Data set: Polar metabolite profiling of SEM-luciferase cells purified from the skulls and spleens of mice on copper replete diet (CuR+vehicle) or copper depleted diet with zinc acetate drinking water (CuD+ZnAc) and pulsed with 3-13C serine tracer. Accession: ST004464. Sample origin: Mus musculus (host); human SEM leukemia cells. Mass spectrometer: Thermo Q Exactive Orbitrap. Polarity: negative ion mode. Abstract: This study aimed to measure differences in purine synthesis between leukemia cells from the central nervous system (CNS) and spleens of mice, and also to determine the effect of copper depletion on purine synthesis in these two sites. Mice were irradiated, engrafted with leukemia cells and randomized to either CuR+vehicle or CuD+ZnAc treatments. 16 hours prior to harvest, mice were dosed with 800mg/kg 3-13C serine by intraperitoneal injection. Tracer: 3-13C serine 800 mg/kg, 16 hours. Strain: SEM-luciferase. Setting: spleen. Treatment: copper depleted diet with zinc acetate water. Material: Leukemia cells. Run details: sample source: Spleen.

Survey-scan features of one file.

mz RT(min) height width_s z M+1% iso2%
368.968 2.60 3.2e5 7 - - -
96.960 2.60 2.7e5 7 - - -
150.990 2.62 3.1e6 44 1 11 -
322.981 2.62 4.6e5 14 - - -
132.987 2.62 2.8e5 12 - - -
323.170 2.62 2.6e5 21 - - -
178.999 2.64 1.1e6 37 - - -
221.023 2.64 7.7e5 24 - - -
219.969 2.64 4.5e5 24 - - -
115.040 2.64 4.1e5 25 - - -
83.014 2.66 3.5e6 8 - - -
129.056 2.66 7.6e5 22 - - -
521.993 2.66 5.0e5 6 - - -
301.996 2.66 4.3e5 9 - - -
178.986 2.68 1.6e6 29 - - -
180.996 2.68 1.1e6 29 - - -
490.883 2.68 1.1e6 44 - - -
145.087 2.68 4.0e5 12 - - -
244.947 2.68 2.7e5 7 - - -
120.009 2.70 1.7e6 51 - - -
392.987 2.70 1.2e6 17 - - -
442.934 2.70 8.1e5 15 - - -
195.004 2.72 3.1e6 46 1 11 -
105.022 2.72 1.3e6 12 - - -
364.992 2.72 7.2e5 8 - - -
223.981 2.72 6.5e5 30 - - -
307.962 2.72 3.9e5 7 - - -
212.013 2.72 3.4e5 10 - - -
139.990 2.74 2.2e6 8 - - -
151.006 2.74 1.3e6 31 - - -
165.997 2.74 1.0e6 33 - - -
181.000 2.74 5.0e5 28 - - -
153.993 2.76 3.3e6 7 - - -
162.993 2.76 6.2e5 35 - - -
480.893 2.76 5.2e5 14 - - -
183.067 2.78 8.4e5 9 - - -
462.902 2.78 7.7e5 8 - - -
549.175 2.78 5.1e5 7 - - -
151.040 2.78 3.3e5 6 - - -
177.997 2.80 8.1e5 14 - - -
135.003 2.80 7.3e5 38 - - -
306.967 2.80 7.2e5 16 - - -
153.975 2.80 7.0e5 9 - - -
179.057 2.80 6.6e5 17 - - -
137.036 2.80 6.2e5 30 - - -
194.987 2.80 5.9e5 13 - - -
130.018 2.80 5.3e5 21 - - -
854.889 2.82 3.3e6 17 - - -
260.923 2.82 3.0e6 25 - - -
167.989 2.82 2.0e6 31 - - -
155.963 2.82 1.5e6 15 - - -
414.921 2.82 1.2e6 22 - - -
213.963 2.82 1.1e6 8 - - -
85.005 2.82 9.2e5 120 - - -
96.009 2.82 7.6e5 9 - - -
430.942 2.82 6.3e5 9 - - -
202.953 2.82 5.2e5 7 - - -
448.921 2.83 3.5e6 15 - - -
127.976 2.83 1.1e6 10 - - -
136.990 2.83 6.5e5 13 - - -
116.964 2.85 1.7e6 17 - - -
404.931 2.85 1.2e6 9 - - -
84.992 2.85 7.6e5 9 - - -
127.968 2.85 5.6e5 10 - - -
111.987 2.87 3.0e6 26 - - -
430.929 2.87 2.9e6 16 1 29 -
199.949 2.87 2.3e6 21 - - -
185.961 2.87 2.2e6 17 - - -
80.981 2.87 1.8e6 18 - - -
216.934 2.87 1.5e6 11 - - -
143.959 2.87 1.5e6 14 - - -
230.963 2.87 1.4e6 10 - - -
81.988 2.87 1.1e6 11 - - -
287.998 2.87 1.1e6 10 - - -
140.972 2.87 8.5e5 10 - - -
106.736 2.87 8.1e5 11 - - -
123.999 2.89 2.2e6 15 - - -
150.986 2.89 1.9e6 20 - - -
139.964 2.89 1.9e6 15 - - -
293.954 2.89 1.5e6 7 - - -
855.890 2.89 1.4e6 11 - - -
335.948 2.89 1.3e6 13 - - -
183.954 2.89 7.5e5 6 - - -
128.964 2.91 3.5e6 18 - - -
426.908 2.91 3.1e6 13 - - -
856.885 2.91 1.7e6 13 - - -
97.983 2.91 1.2e6 15 - - -
213.467 2.91 9.6e5 11 - - -
89.999 2.91 9.2e5 11 - - -
187.949 2.93 1.9e6 13 - - -
137.008 2.93 1.8e6 20 - - -
290.980 2.95 1.4e6 10 - - -
107.014 2.95 1.3e6 14 - - -
127.972 2.97 2.8e6 14 - - -
302.968 2.97 2.5e6 14 - - -
721.161 2.97 1.8e6 7 - - -
246.986 2.97 1.8e6 9 - - -
231.955 2.97 1.6e6 13 - - -
109.987 2.97 1.3e6 15 - - -
190.970 2.99 2.5e6 20 - - -
